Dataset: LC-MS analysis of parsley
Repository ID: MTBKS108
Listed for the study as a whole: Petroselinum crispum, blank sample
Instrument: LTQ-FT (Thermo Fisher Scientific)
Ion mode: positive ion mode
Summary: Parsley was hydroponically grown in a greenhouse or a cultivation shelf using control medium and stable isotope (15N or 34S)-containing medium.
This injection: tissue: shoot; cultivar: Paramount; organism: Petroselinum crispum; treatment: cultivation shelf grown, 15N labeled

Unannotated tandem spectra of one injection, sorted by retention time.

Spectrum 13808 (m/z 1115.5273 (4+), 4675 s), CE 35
mz,intensity
1081.5726,100
1392.2054,70
1326.7703,49
1441.5800,31
1076.9404,28
1040.0815,21
1755.5253,19
1075.1527,19
1612.0863,16
1192.0536,16
1069.1582,14
1421.6884,13
1746.5289,12
1077.9999,12
1164.8363,12
1170.8571,11
1386.1403,11
1282.5088,10

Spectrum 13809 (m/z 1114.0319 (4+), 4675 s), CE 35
mz,intensity
1095.9077,100
1099.8612,31
951.6217,14
670.4241,14
751.1511,12
1013.7471,12
1293.1932,12
916.2085,11
687.6354,10
399.3176,8
995.8970,7
575.2811,6
981.4025,6
1077.3887,5
1041.5430,3
941.4922,3
1057.6051,2

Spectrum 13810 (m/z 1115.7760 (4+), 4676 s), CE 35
mz,intensity
1081.3860,100
1392.1378,78
1076.9716,50
1441.6104,47
1326.8706,25
1755.9467,23
1039.8486,19
1044.3772,18
1232.6022,17
1192.0354,16
1082.1377,16
1829.5411,15
1249.3755,13
1431.0403,13
1698.7380,12
1327.6844,12
1505.2928,12
1648.1246,11

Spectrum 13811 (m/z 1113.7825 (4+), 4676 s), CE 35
mz,intensity
1095.7157,100
1069.6904,58
1082.8369,48
596.5616,46
769.5008,31
1038.3048,23
1296.0580,23
865.6891,19
1056.6039,14
427.3818,8

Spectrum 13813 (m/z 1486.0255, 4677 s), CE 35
mz,intensity
1463.0193,100
1456.1188,95
874.2590,54
1468.0264,41
1468.9236,38
1414.9374,33
1440.4486,33
1160.1169,30
1229.5562,29
1469.8165,24
1045.1110,22
1105.6553,18

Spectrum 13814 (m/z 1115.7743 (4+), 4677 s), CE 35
mz,intensity
1081.5811,100
1392.3959,53
1441.7416,48
1077.0894,43
1648.3533,32
1192.2217,25
1040.0752,19
1343.1078,19
1082.4055,18
1282.1975,15
1756.0159,14
1068.7798,13
1830.2230,12
1337.2659,12
1612.0938,12
1126.5858,12
1327.0481,11
1316.1794,11

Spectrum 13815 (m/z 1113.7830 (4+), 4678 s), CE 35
mz,intensity
1333.8687,100
1447.8732,90
1033.8728,89
982.1201,80
937.4625,69
777.3208,59
1060.0295,57
1016.7776,54
924.4176,44
494.5970,43
1056.0244,39
981.0796,36
1095.6501,35
907.7195,32
691.4735,31
752.5323,27
719.3907,24
763.2812,20

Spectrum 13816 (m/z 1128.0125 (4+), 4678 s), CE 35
mz,intensity
1343.7714,100
1344.3813,94
1109.8308,74
1323.3125,52
1089.9543,46
1343.0321,35
1412.6000,35
1458.8003,34
1409.7531,26
1112.3297,24
1100.1578,22
1204.6492,19
1399.6057,17
1107.3843,15
996.3966,14
794.9221,13
1284.7870,12
1145.0610,12

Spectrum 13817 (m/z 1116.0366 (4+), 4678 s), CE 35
mz,intensity
1081.7249,100
1392.3854,96
1077.2153,56
1442.3188,37
1282.5764,30
1755.8387,28
1094.0850,27
1441.7053,25
1040.1682,22
1165.4492,21
1365.8422,17
1249.6194,17
1386.5347,17
1326.8293,16
1555.9613,15
1699.0764,14
1220.8779,14
1191.9089,13

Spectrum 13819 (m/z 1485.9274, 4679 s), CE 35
mz,intensity
1463.6271,100
1468.0896,84
1329.7045,80
1326.5312,75
1429.8719,48
1457.1505,13

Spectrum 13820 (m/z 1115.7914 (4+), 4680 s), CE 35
mz,intensity
1081.5212,100
1392.2373,96
1077.2937,37
1326.6664,32
1039.9126,30
1441.6462,28
1192.6689,27
1648.4930,26
1755.4285,22
1164.7437,19
1220.0208,19
1612.2102,17
1045.4331,16
1342.8053,16
1386.3994,14
1756.3739,13
1327.5946,13
1266.3965,12

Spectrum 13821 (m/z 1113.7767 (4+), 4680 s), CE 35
mz,intensity
815.8253,100
1104.4521,84
715.6635,57
1085.3799,50
864.5499,39
386.4644,38
1094.6799,35
928.4689,29
455.4329,27
1014.6177,26
1210.4586,25
914.4716,25
755.1566,24
1095.6665,21
820.0011,18
999.9392,16
319.2777,15
475.1866,13

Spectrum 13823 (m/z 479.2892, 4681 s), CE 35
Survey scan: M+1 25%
mz,intensity
337.3169,100
461.3750,4

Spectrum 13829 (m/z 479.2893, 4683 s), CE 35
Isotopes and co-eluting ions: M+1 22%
mz,intensity
337.3155,100
461.2756,4

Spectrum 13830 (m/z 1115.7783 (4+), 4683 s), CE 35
mz,intensity
1081.6235,100
1392.3472,62
1077.0363,59
1391.6996,36
1386.2205,32
1039.9746,31
1282.4745,27
1430.8085,24
1441.9133,21
1072.2429,21
1343.3271,20
1337.1740,20
1374.4550,18
1342.6024,18
1243.6514,18
1555.2059,17
1327.3768,16
1326.6017,15

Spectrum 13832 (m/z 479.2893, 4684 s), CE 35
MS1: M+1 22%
mz,intensity
337.3192,100
338.2780,71
461.2737,4
462.2349,3

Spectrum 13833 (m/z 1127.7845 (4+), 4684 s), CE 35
mz,intensity
1111.5865,100
1344.3265,67
1343.5156,39
1106.5919,37
1069.4757,35
1109.9814,30
1058.8176,28
1454.3093,26
964.9889,25
1367.4226,19
1112.8959,19
1046.3265,18
1047.4729,18
1382.3195,17
1115.9028,16
1509.5377,15
1312.9601,13
1113.6322,13

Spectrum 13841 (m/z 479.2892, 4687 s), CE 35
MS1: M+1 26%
mz,intensity
337.3283,100
461.3862,3

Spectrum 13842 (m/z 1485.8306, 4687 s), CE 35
mz,intensity
1206.1483,100
1341.3092,59
1467.7542,57
659.3481,28

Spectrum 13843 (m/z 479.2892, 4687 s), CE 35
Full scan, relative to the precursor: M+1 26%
mz,intensity
337.3275,100
338.2981,79
461.2512,4
462.2998,3

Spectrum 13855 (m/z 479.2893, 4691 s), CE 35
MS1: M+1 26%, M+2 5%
mz,intensity
337.3261,100
338.3338,71
461.2627,4
462.3281,3

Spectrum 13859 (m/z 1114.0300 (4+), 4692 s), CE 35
mz,intensity
1078.3595,100
1341.7950,97
1059.0867,69
987.9220,57
700.4530,53
800.4085,52
1134.4272,45
882.2213,39
1941.1740,36
422.5527,24
1070.5715,23
1708.5643,21
922.4894,16
1991.1830,7
939.4675,7

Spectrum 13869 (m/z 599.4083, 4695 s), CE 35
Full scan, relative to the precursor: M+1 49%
mz,intensity
221.1661,100
507.3483,57
581.4391,45
391.3553,43
427.4966,23
203.2026,17
299.2848,17
419.3224,13
365.2429,13
247.2930,12
373.3568,11
563.5411,8
210.9735,8
441.3479,7
281.3289,7
209.1823,6
207.1781,6
525.6363,6

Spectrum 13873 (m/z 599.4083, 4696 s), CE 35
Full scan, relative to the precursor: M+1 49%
mz,intensity
221.0723,100
507.3165,40
581.5005,38
391.2646,31
427.4177,16
299.2529,16
419.3527,13
582.4658,12
508.4308,11
222.2101,9
365.3130,8
203.1714,8
209.1766,7
392.3379,7
287.2928,7
247.1925,7
563.4826,6
373.3750,6

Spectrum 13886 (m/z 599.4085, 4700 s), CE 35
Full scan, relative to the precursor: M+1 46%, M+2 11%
mz,intensity
221.1047,100
507.3370,37
391.3190,36
581.5495,35
427.2951,18
582.5793,15
299.1536,13
419.3943,12
203.1697,12
222.1062,11
365.2716,10
508.3702,10
392.4590,8
247.1821,8
207.1993,6
563.6638,6
211.2316,6
287.3212,6

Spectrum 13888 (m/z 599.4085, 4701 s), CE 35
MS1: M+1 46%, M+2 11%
mz,intensity
221.0814,100
582.5224,78
222.1035,61
508.4511,59
392.3320,36
583.4855,32
420.3596,24
507.6207,18
391.3248,18
428.3643,17
564.4661,15
223.2080,13
203.0729,11
300.3707,11
427.4833,11
366.3356,10
509.4775,10
393.3417,10

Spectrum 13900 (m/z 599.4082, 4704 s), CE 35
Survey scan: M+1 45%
mz,intensity
221.1667,100
507.4383,37
581.5031,37
391.3906,33
427.3913,23
203.1075,15
247.1874,15
419.4161,13
299.3015,11
373.3024,7
543.3298,7
207.0851,7
211.0468,7
563.5014,6
441.3833,6
209.1631,5
181.0133,5
413.4214,5

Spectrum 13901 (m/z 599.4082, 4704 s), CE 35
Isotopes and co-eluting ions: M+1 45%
mz,intensity
221.1096,100
391.3663,40
507.3577,39
581.4777,31
427.3815,22
299.2321,16
419.3503,14
222.2127,14
582.4869,12
508.3948,11
365.3302,11
203.1647,10
392.4216,10
563.4963,9
247.1948,9
207.1080,8
453.4531,8
181.1409,6

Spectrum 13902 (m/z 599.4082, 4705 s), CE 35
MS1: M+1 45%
mz,intensity
221.0918,100
222.0944,67
582.5380,62
508.3973,46
392.3878,35
420.4262,20
391.3402,18
428.3504,15
564.5214,14
203.1302,13
583.5782,12
300.3029,11
419.2593,11
365.2527,10
509.5472,9
247.1785,9
299.3160,8
223.1120,8

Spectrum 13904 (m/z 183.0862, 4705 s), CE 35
mz,intensity
164.9317,100
147.0092,57
129.0137,10
141.8709,8
68.9089,4
111.0010,4
99.0540,3
155.0833,2
123.0576,2
168.0610,1
86.9687,1

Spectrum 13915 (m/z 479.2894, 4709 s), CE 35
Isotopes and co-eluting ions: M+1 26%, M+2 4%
mz,intensity
337.3093,100
461.3093,4

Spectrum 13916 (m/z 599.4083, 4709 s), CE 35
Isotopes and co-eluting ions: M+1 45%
mz,intensity
221.0919,100
582.5273,98
222.1099,75
508.3957,47
392.3751,40
428.4077,29
583.5655,25
391.4393,21
420.4279,20
300.2622,16
564.5190,14
544.3536,14
427.3519,13
247.2093,12
507.4084,12
203.0663,12
509.4688,12
366.3344,11

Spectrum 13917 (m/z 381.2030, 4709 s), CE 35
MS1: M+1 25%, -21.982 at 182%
mz,intensity
363.4329,100
362.7752,52
245.1107,22
371.3810,18
297.1639,17
243.1037,10
323.1560,10
173.0345,9
337.1503,7
335.3480,6
189.0930,5
345.3027,5
190.0188,5
244.2105,5
146.8410,5
289.2774,5
265.3109,4
171.0941,4

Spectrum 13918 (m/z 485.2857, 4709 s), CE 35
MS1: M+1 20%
mz,intensity
467.4511,100
466.7890,46
441.3840,35
393.3525,33
425.3192,28
449.4276,28
375.2461,23
468.4898,20
440.1252,17
399.9276,14
476.3536,13
265.2282,12
463.7752,12
469.5103,11
227.0981,11
341.2095,11
349.3687,10
283.2159,10

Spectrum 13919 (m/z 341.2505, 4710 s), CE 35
mz,intensity
323.2354,100
243.1311,57
149.0576,36
191.0700,14
217.1187,7
177.0954,7
285.1826,7
267.2924,4
151.1325,4
247.3022,3
135.0750,3
189.1681,3
174.9914,3
281.3113,3
257.2051,3
241.2527,3
203.1645,3
245.2387,3

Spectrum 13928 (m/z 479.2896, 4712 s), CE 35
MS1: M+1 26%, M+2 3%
mz,intensity
337.2858,100
461.1867,4
338.4027,1

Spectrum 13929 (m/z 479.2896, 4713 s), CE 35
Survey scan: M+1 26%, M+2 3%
mz,intensity
338.3200,100
337.3392,97
461.2462,6
462.2315,5

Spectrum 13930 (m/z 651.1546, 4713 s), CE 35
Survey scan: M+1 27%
mz,intensity
271.1625,100
519.1302,58
565.1591,7
433.0674,5
633.4577,4
475.1376,3
403.2151,2
632.5621,2
606.8555,1
618.1860,1
379.2455,1

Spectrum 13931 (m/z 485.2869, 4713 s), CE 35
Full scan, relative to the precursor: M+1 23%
mz,intensity
467.3187,100
449.3165,41
429.3510,24
439.4395,17
313.3170,16
385.0725,14
315.3727,13
237.1747,13
227.1877,13
277.1398,13
475.8583,13
288.9391,12
382.3718,12
399.2358,12
421.2912,11
441.1328,11
286.2927,11
331.2103,11

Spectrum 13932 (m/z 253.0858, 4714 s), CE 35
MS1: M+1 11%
mz,intensity
150.9765,100
235.0416,39
225.0448,24
238.0922,19
128.9305,13
217.0322,13
179.0828,7
152.0584,7
169.0579,6
239.2141,5
177.0172,5
211.0555,5
207.1127,5
197.0392,5
193.1467,5
195.1362,5
211.9819,4
226.2369,4

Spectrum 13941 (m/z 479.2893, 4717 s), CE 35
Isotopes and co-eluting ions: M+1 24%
mz,intensity
337.3156,100
461.2705,4

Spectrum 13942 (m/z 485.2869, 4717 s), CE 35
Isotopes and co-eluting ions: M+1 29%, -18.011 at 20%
mz,intensity
467.0767,100
449.4184,37
443.8416,22
282.1895,20
463.3051,20
441.2502,19
439.3437,17
385.1881,15
453.2848,15
237.1811,12
475.8227,11
377.2978,11
457.2314,11
369.4421,11
303.0291,10
341.3237,10
440.0494,10
425.3242,10

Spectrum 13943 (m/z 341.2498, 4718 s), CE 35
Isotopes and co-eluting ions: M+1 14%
mz,intensity
323.2886,100
243.1746,16
149.1311,11
135.0456,4
191.2051,3
121.0321,3
217.0822,2
161.1019,2
231.1707,2
177.1764,2
305.1765,2
245.1360,2
109.0392,2
285.1113,2
313.3480,2
203.1411,2
341.2512,1
175.1277,1

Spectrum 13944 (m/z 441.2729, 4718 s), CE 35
mz,intensity
423.1605,100
298.7978,5
367.7263,4
395.2097,4
379.2253,3
399.4868,2
383.3366,1
431.3593,1
360.3288,1
381.4133,1
253.2080,1
199.0240,1
327.2662,1
311.0938,1
405.3245,1
432.2636,1
385.9702,1

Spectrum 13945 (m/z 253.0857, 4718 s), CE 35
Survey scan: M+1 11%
mz,intensity
150.9895,100
235.1132,68
225.1862,28
217.1459,17
238.1230,13
179.1036,13
151.9936,9
128.9902,8
197.1560,8
183.0707,8
211.2021,8
169.0286,7
134.9577,7
193.0884,6
122.8892,5
189.0831,5
182.0757,5
195.0616,5

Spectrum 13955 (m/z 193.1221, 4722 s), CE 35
mz,intensity
147.1079,100
175.0708,43
137.0264,17
105.0685,9
165.1197,7
123.0570,5
149.1484,5
90.9534,3
121.0866,2
93.0098,2
107.0620,1
81.0183,1
110.9357,1
119.0907,1

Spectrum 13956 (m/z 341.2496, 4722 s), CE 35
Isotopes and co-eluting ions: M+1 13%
mz,intensity
323.2568,100
149.0219,6
243.2253,5
135.1304,3
121.0806,3
231.1293,3
109.0382,3
147.0037,2
191.1207,2
299.1827,2
161.0417,2
175.0952,2
217.2007,2
305.2417,2
285.2129,2
189.1250,1
203.1578,1
313.3204,1

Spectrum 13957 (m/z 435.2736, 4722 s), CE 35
mz,intensity
271.1306,100
417.1183,80
253.2431,55
235.2278,35
217.2002,18
416.4552,13
147.0758,8
398.9925,7
338.9778,7
377.2001,4
165.0814,3
391.3126,3
151.0923,3
220.2809,2
161.1921,2
157.0605,2
183.0238,2
352.7209,2

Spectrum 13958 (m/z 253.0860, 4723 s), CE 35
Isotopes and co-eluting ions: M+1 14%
mz,intensity
151.0223,100
235.0611,66
225.2216,26
217.2588,22
238.0498,18
152.0785,13
128.9997,13
197.1521,8
206.9743,8
211.1174,7
195.1687,6
135.0764,6
169.1551,6
193.1919,6
183.0665,5
212.0013,5
174.8509,5
121.1005,5

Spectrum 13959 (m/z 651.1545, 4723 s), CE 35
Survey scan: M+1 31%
mz,intensity
271.0672,100
519.1421,69
565.2377,7
433.2373,5
633.2182,4
403.2424,3
475.2327,3
313.2834,3
501.1609,2
604.9706,1
632.2858,1

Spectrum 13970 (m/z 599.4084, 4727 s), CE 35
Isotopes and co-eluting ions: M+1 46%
mz,intensity
221.1634,100
507.4720,65
581.4296,50
391.3744,34
427.4070,21
299.2585,15
563.5475,14
247.2078,13
203.2219,12
209.1518,9
419.4689,7
365.3436,6
525.4352,6
441.3916,6
363.3992,6
211.1953,6
373.3013,5
425.3445,5

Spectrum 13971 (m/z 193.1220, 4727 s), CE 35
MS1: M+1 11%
mz,intensity
147.0349,100
175.0654,41
136.9833,18
105.0210,9
165.1803,6
122.9746,5
149.1491,4
91.0026,3
121.0638,2
93.0668,2
81.0724,1
107.0399,1
119.0826,1
111.0924,1
71.0109,1

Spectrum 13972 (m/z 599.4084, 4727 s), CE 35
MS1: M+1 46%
mz,intensity
221.0781,100
507.3728,61
581.4576,52
391.2797,33
582.5735,21
427.4043,18
508.4513,17
203.0762,15
419.3943,14
299.3059,12
365.3232,10
563.5222,10
222.1788,9
287.2936,9
247.1234,7
392.3159,7
441.2935,7
235.1121,6

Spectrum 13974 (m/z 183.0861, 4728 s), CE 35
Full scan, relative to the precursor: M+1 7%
mz,intensity
164.9516,100
147.0043,60
129.0181,10
141.8863,9
68.9945,4
110.9379,4
98.9462,2
122.9597,2
86.9381,1
155.0252,1

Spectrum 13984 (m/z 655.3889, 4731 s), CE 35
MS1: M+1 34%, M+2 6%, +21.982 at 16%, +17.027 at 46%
mz,intensity
637.4659,100
636.4746,88
483.2981,24
458.4447,17
595.5875,16
585.8203,15
386.2386,13
389.0997,12
599.0134,12
623.3447,12
534.5809,11
626.2098,11
605.7397,11
571.6418,11
324.1592,11
559.5279,10
453.2811,10
370.2312,10

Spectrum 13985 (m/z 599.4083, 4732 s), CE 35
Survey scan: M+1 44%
mz,intensity
221.1779,100
507.3967,84
581.5378,65
391.4117,54
427.4149,26
299.1422,24
419.3992,21
563.5072,20
203.2212,15
247.1992,10
365.4020,9
373.3954,8
401.3919,8
580.8621,8
211.1761,8
525.4846,7
207.1670,7
209.1954,7

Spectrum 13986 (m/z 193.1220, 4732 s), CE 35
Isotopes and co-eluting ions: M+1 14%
mz,intensity
147.0313,100
175.0113,46
137.0265,17
105.0257,11
165.0549,7
123.0352,5
149.0352,4
91.0109,3
107.0153,2
93.0115,1
121.0899,1
80.9543,1
119.0216,1
71.0516,1

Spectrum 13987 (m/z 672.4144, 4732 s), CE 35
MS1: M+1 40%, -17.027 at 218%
mz,intensity
654.7719,100
540.9245,69
653.8526,66
596.8095,50
253.1599,34
627.7820,32
511.2529,31
652.5279,31
626.8753,31
550.9827,27
467.3685,27
411.4753,27
573.2868,25
572.5285,25
602.4852,25
506.2371,24
241.1942,23
365.4335,23

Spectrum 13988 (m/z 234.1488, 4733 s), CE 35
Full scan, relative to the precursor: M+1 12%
mz,intensity
111.9982,100
193.0558,91
111.0008,79
216.1597,61
122.8506,45
123.9559,39
219.1104,27
105.0748,20
211.1415,17
203.9827,13
175.0216,12
188.0477,12
218.1638,10
190.1512,8
212.8647,8
191.9986,7
194.9361,7
191.1607,7

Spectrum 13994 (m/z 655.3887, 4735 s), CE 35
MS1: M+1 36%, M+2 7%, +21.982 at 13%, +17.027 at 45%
mz,intensity
637.6307,100
636.6413,78
565.3486,16
615.3195,15
597.5113,15
559.7242,12
529.4025,10
386.8957,9
598.9196,9
639.3110,9
609.0168,8
361.4404,8
595.7652,8
372.7220,7
441.2757,7
557.2483,7
582.6860,7
509.4561,6

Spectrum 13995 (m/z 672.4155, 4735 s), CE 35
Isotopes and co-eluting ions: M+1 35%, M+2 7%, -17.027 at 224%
mz,intensity
653.7757,100
654.5994,55
629.6910,33
476.0816,24
655.5002,21
554.6930,19
450.3108,18
644.5927,17
640.4106,15
634.3526,13
541.5268,13
637.6030,13
583.4144,13
587.1538,12
523.4566,12
628.1462,12
444.5125,11
650.7166,11

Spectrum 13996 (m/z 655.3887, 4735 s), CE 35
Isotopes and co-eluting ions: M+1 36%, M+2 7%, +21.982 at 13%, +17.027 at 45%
mz,intensity
638.8024,100
637.5679,79
639.8245,64
617.2391,37
615.1785,29
389.3000,29
588.9460,26
616.2199,19
631.7424,18
598.7087,17
381.2155,15
613.2677,14
595.6602,14
619.7122,14
602.3773,13
558.5749,12
599.7995,12
610.5873,12

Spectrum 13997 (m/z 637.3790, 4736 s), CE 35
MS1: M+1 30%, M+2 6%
mz,intensity
313.2878,100
457.3152,64
475.1551,14
439.1675,12
409.3427,4
385.3805,4
619.4865,3
201.0316,3
383.2327,2
618.7245,2
355.3646,2
239.2134,2
397.3044,2
331.1673,2
341.3398,2
257.2345,1
421.4551,1
401.1435,1

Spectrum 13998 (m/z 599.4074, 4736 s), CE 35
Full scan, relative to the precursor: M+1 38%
mz,intensity
221.0965,100
507.3823,80
581.4324,46
391.3565,35
427.3931,18
299.2172,15
203.1330,10
453.4751,10
563.4755,9
580.7720,9
287.3188,8
373.4062,8
365.3940,8
209.0262,7
207.2653,7
419.3892,7
441.4946,6
363.3583,6

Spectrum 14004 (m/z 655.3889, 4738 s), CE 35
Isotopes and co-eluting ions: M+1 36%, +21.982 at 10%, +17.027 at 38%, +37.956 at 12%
mz,intensity
636.6782,100
637.6452,72
615.2636,61
490.3301,33
331.1504,32
631.2741,30
638.3600,26
639.3195,19
461.8344,19
597.4281,14
582.0391,12
618.7385,12
436.4072,11
465.1711,10
341.4183,10
480.5740,10
595.7028,9
515.5090,9

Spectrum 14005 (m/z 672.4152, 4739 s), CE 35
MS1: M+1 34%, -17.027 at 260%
mz,intensity
654.5564,100
372.6642,58
629.3290,53
655.5920,28
627.5264,27
653.7430,27
657.3514,27
529.5240,26
598.2106,20
649.3469,19
256.1828,16
526.2595,16
601.7096,16
352.9898,14
400.2217,13
219.1623,13
439.2353,13
614.6282,13

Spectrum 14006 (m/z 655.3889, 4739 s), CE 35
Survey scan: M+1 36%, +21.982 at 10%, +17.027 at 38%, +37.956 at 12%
mz,intensity
639.4631,100
615.2899,94
616.3533,94
638.4533,74
637.4897,62
640.2897,46
623.9255,39
631.3607,32
595.4225,27
566.3365,24
571.4764,23
632.4650,22
613.2349,20
509.3559,20
575.2178,19
388.8787,18
611.6579,18
348.3275,18

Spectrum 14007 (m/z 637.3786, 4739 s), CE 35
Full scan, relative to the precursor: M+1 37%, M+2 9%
mz,intensity
313.3141,100
457.3015,57
439.2321,12
475.2317,11
619.4271,4
421.4339,2
239.1715,2
409.3841,2
385.3443,2
355.3007,2
383.1414,2
331.1147,2
201.0883,1
397.2564,1
183.0915,1
341.2358,1

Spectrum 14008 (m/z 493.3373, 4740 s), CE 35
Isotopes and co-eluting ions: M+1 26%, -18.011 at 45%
mz,intensity
475.4793,100
474.7050,87
357.8111,34
433.1546,31
457.4339,30
239.2976,29
337.4040,28
348.0784,27
476.4977,27
408.9475,24
472.4197,24
485.1244,24
349.6877,23
437.4585,22
454.4613,21
321.2255,21
237.9822,18
379.4108,18

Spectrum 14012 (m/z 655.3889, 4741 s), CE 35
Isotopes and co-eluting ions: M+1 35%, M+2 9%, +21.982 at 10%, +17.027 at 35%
mz,intensity
637.5363,100
639.7158,88
638.6469,55
615.2451,54
616.3908,46
632.4241,39
631.2963,34
553.5218,31
327.2087,25
619.6659,24
506.3019,18
562.6182,15
389.2231,14
617.1940,13
548.1776,13
384.3130,12
433.3217,12
566.5387,11

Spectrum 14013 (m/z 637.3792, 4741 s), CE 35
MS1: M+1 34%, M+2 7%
mz,intensity
313.3061,100
457.3258,57
475.3607,11
439.3911,8
619.3837,4
385.2562,3
409.3191,3
355.2382,3
331.1232,2
341.2246,2
201.1142,2
383.3156,2
397.2516,2
183.1261,2
421.4196,2
257.2512,2
474.6688,2
438.7368,2

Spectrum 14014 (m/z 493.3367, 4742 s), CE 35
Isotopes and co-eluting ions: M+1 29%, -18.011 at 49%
mz,intensity
474.9409,100
447.5303,62
337.3471,58
347.8101,57
275.2191,55
395.2416,50
419.2905,45
319.3099,40
484.3347,40
433.1081,38
393.3436,30
370.0599,29
402.2216,29
457.3466,29
431.1786,28
283.0801,26
356.2221,26
455.4576,23

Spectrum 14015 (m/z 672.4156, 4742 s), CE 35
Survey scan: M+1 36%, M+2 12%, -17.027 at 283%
mz,intensity
655.5664,100
482.6917,97
516.8814,83
613.4937,75
511.4680,68
644.5803,63
335.1288,62
592.4969,61
468.4702,60
522.1735,52
600.7283,51
645.4719,48
361.3976,46
593.3962,41
603.7519,41
351.4122,39
581.7195,36
347.3237,36

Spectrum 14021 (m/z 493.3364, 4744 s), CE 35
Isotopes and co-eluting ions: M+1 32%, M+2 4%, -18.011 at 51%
mz,intensity
475.1726,100
457.5132,22
433.4671,17
461.3924,15
307.0103,10
459.5095,10
333.3004,9
411.3750,9
368.3442,8
191.2096,8
408.3190,7
419.2578,7
450.2992,7
339.7274,7
347.3172,6
476.4059,6
212.1267,6
319.2679,5
